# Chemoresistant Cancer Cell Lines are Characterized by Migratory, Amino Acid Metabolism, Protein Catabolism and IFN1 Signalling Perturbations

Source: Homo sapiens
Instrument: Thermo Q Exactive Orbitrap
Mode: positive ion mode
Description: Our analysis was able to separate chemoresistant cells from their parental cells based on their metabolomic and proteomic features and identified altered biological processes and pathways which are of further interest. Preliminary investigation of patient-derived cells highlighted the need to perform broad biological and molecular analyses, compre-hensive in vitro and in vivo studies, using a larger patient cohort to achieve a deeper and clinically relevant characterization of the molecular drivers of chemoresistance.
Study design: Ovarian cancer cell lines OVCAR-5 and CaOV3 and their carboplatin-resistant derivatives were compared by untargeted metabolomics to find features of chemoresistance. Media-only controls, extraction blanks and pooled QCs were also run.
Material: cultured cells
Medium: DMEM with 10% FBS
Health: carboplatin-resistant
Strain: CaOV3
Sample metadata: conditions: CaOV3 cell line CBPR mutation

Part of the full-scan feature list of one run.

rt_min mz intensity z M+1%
0.29 145.0023 2.0e6 - -
0.31 147.0007 9.8e5 - -
0.35 144.9606 1.6e6 - -
0.37 144.9734 1.9e6 - -
0.40 144.9349 1.1e6 - -
0.43 144.9977 2.4e6 - -
0.43 146.9962 1.1e6 - -
0.56 144.9870 5.2e6 - -
0.62 144.9377 1.1e6 - -
0.64 145.0009 2.2e6 - -
0.64 146.9683 1.3e6 - -
0.64 146.9995 9.8e5 - -
0.67 146.9854 2.0e6 - -
0.70 475.3259 1.2e6 - -
0.90 146.9854 2.0e6 - -
0.97 145.0305 9.0e5 - -
0.99 276.7280 1.4e6 - -
1.00 144.9727 1.7e6 - -
1.06 144.9636 2.2e6 - -
1.06 146.9615 1.0e6 - -
1.18 145.0030 2.0e6 - -
1.18 144.9644 1.9e6 - -
1.18 147.0010 9.0e5 - -
1.32 144.9976 2.7e6 - -
1.32 144.9593 1.6e6 - -
1.32 145.0270 1.4e6 - -
1.32 146.9962 1.2e6 - -
1.37 146.9682 1.1e6 - -
1.55 145.0017 1.9e6 - -
1.55 145.0067 1.0e6 - -
1.59 146.9853 2.8e6 - -
1.70 144.9378 1.2e6 - -
1.74 144.9651 1.9e6 - -
1.76 146.9963 1.0e6 - -
1.78 144.9663 1.5e6 - -
1.79 144.9870 5.2e6 - -
1.82 146.9996 1.2e6 - -
1.94 144.9978 1.9e6 - -
2.08 144.9620 2.5e6 - -
2.15 144.9667 1.3e6 - -
2.17 144.9343 1.1e6 - -
2.23 146.9683 1.2e6 - -
2.29 145.0293 1.3e6 - -
2.29 146.9607 1.1e6 - -
2.34 144.9669 9.9e5 - -
2.38 144.9629 2.3e6 - -
2.46 145.0041 2.0e6 - -
2.52 373.2334 3.7e6 - -
2.52 147.0032 9.4e5 - -
2.64 144.9667 1.3e6 - -
2.65 145.0267 1.1e6 - -
2.67 144.9598 2.0e6 - -
2.67 147.0014 8.6e5 - -
2.68 144.9729 2.2e6 - -
2.81 144.9615 2.2e6 - -
2.81 144.9379 1.0e6 - -
2.81 146.9580 1.0e6 - -
2.84 146.9966 9.8e5 - -
2.87 141.1137 1.7e6 - -
2.96 145.0053 1.5e6 - -
2.96 383.2176 1.1e6 - -
2.96 680.5743 1.0e6 - -
2.96 374.2366 9.1e5 - -
2.97 684.5720 1.3e6 - -
2.97 239.1391 9.9e5 - -
2.97 146.9608 8.7e5 - -
3.00 764.5421 4.0e6 1 44
3.00 812.5429 3.0e6 1 53
3.00 864.5734 2.7e6 1 53
3.00 862.5564 2.5e6 1 57
3.00 884.5420 2.2e6 1 60
3.00 786.5262 1.6e6 1 65
3.00 520.3561 1.4e6 - -
3.00 339.2896 1.3e6 - -
3.00 400.2444 1.2e6 - -
3.00 771.5090 9.4e5 - -
3.02 816.5739 4.8e6 1 49
3.02 840.5716 4.6e6 1 33
3.02 766.5556 4.1e6 1 52
3.02 475.2970 3.4e6 1 46
3.02 836.5423 3.2e6 1 44
3.02 818.5896 3.1e6 1 63
3.02 842.5874 2.6e6 1 53
3.02 860.5421 2.1e6 1 51
3.02 810.5274 1.4e6 1 69
3.02 577.3676 1.3e6 - -
3.02 866.5840 1.3e6 - -
3.02 677.4177 1.3e6 - -
3.02 844.6022 1.3e6 1 50
3.03 570.4733 3.0e6 1 40
3.03 738.5276 1.2e6 - -
3.05 902.5753 3.4e6 1 50
3.05 880.5887 3.3e6 1 60
3.05 762.5274 2.9e6 1 44
3.05 1006.6618 1.9e6 1 70
3.05 588.4838 1.8e6 1 35
3.05 760.5106 1.7e6 1 48
3.05 414.3579 1.0e6 - -
3.05 486.3465 9.3e5 - -
3.06 906.6053 4.0e6 1 47
